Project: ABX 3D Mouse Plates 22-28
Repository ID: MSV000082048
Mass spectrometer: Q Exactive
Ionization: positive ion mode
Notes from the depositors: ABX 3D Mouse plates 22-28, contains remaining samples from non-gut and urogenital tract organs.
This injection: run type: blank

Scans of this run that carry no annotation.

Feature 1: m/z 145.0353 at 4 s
84.9598 : 101
97.0079 : 69
104.0088 : 48
121.9664 : 163
122.0193 : 999

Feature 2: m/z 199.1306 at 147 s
74.0968 : 321
84.9597 : 41
100.0756 : 85
110.9476 : 16
176.9811 : 145
177.0426 : 22
194.9921 : 19
199.1306 : 999

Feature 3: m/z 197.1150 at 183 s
91.0544 : 999
113.9635 : 72
116.1001 : 58
130.9247 : 47
174.9852 : 291
197.1153 : 360

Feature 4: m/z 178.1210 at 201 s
53.9469 : 38
58.0656 : 96
62.9752 : 48
84.9378 : 59
88.0216 : 70
99.9069 : 43
102.9482 : 81
119.0492 : 450
136.9308 : 55
155.9747 : 180
172.9520 : 246
178.1225 : 999

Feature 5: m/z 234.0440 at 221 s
56.9653 : 50
84.9599 : 256
149.9980 : 47
193.0173 : 259
210.9509 : 241
211.0281 : 999
228.9615 : 63
229.0389 : 366

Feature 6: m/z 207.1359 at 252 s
58.0656 : 67
84.9599 : 999
102.9706 : 70
125.0020 : 51
125.9864 : 229
141.0887 : 58
143.9968 : 219
149.0602 : 138
184.9539 : 86
184.9697 : 107
207.1370 : 500

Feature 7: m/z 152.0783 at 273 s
70.9422 : 389
70.9582 : 63
88.9525 : 57
111.0670 : 43
111.9684 : 999
129.9790 : 307
152.0819 : 199

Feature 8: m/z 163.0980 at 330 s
72.9375 : 303
90.9479 : 92
100.0246 : 71
113.9639 : 999
131.9744 : 271
140.0302 : 148
140.9725 : 57
163.0983 : 205

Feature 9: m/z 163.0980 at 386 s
71.9407 : 73
72.9375 : 339
90.9479 : 102
100.0246 : 141
112.9670 : 86
113.9639 : 999
121.9574 : 100
131.9744 : 341
140.0305 : 92
140.9726 : 114
163.0981 : 453

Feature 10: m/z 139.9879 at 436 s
57.9353 : 183
74.0967 : 40
98.9613 : 98
116.9719 : 999
139.9879 : 50

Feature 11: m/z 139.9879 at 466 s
57.9353 : 180
98.9613 : 107
116.9719 : 999
139.9879 : 53

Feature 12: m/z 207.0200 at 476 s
115.9641 : 999
133.9747 : 211
165.9911 : 81
184.0018 : 105

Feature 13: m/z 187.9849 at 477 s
67.8976 : 198
148.0872 : 493
172.0876 : 999

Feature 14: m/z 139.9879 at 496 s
57.9353 : 183
74.0967 : 74
98.9613 : 99
116.9720 : 999
139.9879 : 54

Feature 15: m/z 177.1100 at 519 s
58.0655 : 45
88.0215 : 64
94.8992 : 190
116.9722 : 63
119.0492 : 76
126.0115 : 43
135.9265 : 463
136.0872 : 186
140.8218 : 52
150.1024 : 57
153.9371 : 912
153.9801 : 91
177.1138 : 999

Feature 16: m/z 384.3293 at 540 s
80.9480 : 60
92.0524 : 100
197.1661 : 47
205.9549 : 52
205.9746 : 50
229.1006 : 49
247.8731 : 58
384.3295 : 999

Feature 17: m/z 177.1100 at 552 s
52.0643 : 100
88.0215 : 257
94.8998 : 231
109.9272 : 121
114.9211 : 121
135.9263 : 477
136.0867 : 281
153.9375 : 999
160.0869 : 143
175.0975 : 153

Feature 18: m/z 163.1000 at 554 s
72.9374 : 268
90.9477 : 77
105.0335 : 80
113.9638 : 872
122.0712 : 83
131.9742 : 257
163.0978 : 999

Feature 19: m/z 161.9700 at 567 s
53.0316 : 566
58.0224 : 559
71.0440 : 607
122.0712 : 999

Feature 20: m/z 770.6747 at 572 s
55.0869 : 53
168.9551 : 67
181.1596 : 90
213.0071 : 154
214.9856 : 381
215.9859 : 75
223.8131 : 73
229.0014 : 999
230.0026 : 146
230.9821 : 94
247.0135 : 89
284.0039 : 65
491.2513 : 75
546.3302 : 75
647.2963 : 87

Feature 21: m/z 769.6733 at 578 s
57.0702 : 41
95.0857 : 53
97.1015 : 49
191.8245 : 43
197.0116 : 87
198.9908 : 170
210.9894 : 51
213.0057 : 269
214.9861 : 514
229.0018 : 999
230.0018 : 56
230.9818 : 153
232.9966 : 73
247.0122 : 58
281.8108 : 40
294.2547 : 47
341.3052 : 71

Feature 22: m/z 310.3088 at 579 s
142.9552 : 100
160.9650 : 67
245.9834 : 80
246.9769 : 406
255.7971 : 42
264.9877 : 69
310.3097 : 999

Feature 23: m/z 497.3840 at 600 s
57.0704 : 999
171.0138 : 218
231.1556 : 41
497.3836 : 207

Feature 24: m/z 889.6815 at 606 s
59.0316 : 73
73.0472 : 166
75.0263 : 285
77.0421 : 144
79.0215 : 76
91.0574 : 753
93.0367 : 345
105.0731 : 361
133.1045 : 138
143.1249 : 87
147.1199 : 999
217.1985 : 302
231.2164 : 74
315.3069 : 145
495.3518 : 73
502.0949 : 74

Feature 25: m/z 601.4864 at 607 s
197.0117 : 74
213.0069 : 294
214.9860 : 523
229.0014 : 999
247.0124 : 82
573.1450 : 81
601.4901 : 80

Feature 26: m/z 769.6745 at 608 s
197.0119 : 164
198.9907 : 46
213.0069 : 174
214.9863 : 490
229.0016 : 999
230.0014 : 58
230.9812 : 72
232.9967 : 83
247.0116 : 145

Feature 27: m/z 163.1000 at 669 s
65.0976 : 42
86.9696 : 56
105.0337 : 99
122.0716 : 210
123.0793 : 65
163.0982 : 999

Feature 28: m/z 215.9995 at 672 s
87.9771 : 999
173.9887 : 306
175.0984 : 62

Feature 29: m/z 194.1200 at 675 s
58.0656 : 115
87.9769 : 107
135.0443 : 695
194.1171 : 999

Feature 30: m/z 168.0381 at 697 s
86.9414 : 99
104.9516 : 56
117.9596 : 999
118.9676 : 412
125.0826 : 47
135.9702 : 220

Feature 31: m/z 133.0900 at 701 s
64.9277 : 460
89.0021 : 999
89.0599 : 474
90.0011 : 100
98.0073 : 351
99.0061 : 51
117.9599 : 178
118.9677 : 128
123.9646 : 410

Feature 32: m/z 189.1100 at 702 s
106.9046 : 165
107.0603 : 999
148.0870 : 958
172.0867 : 625

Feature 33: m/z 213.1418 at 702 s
58.0677 : 29
129.0482 : 260
131.0277 : 47
145.0429 : 387
165.8063 : 39
195.1311 : 166
197.1106 : 70
213.1420 : 999

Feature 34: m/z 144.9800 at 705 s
62.9295 : 230
103.9556 : 260
121.9662 : 999

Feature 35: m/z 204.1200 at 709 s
72.9374 : 54
112.9669 : 336
113.9638 : 999
122.0714 : 62
130.9775 : 76
131.9744 : 293
154.9902 : 75
163.0978 : 54
187.0986 : 49

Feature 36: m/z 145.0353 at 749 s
55.9349 : 46
62.9295 : 156
84.9599 : 114
97.0078 : 62
103.9557 : 106
118.9675 : 88
121.9663 : 981
122.0194 : 999
126.9554 : 95
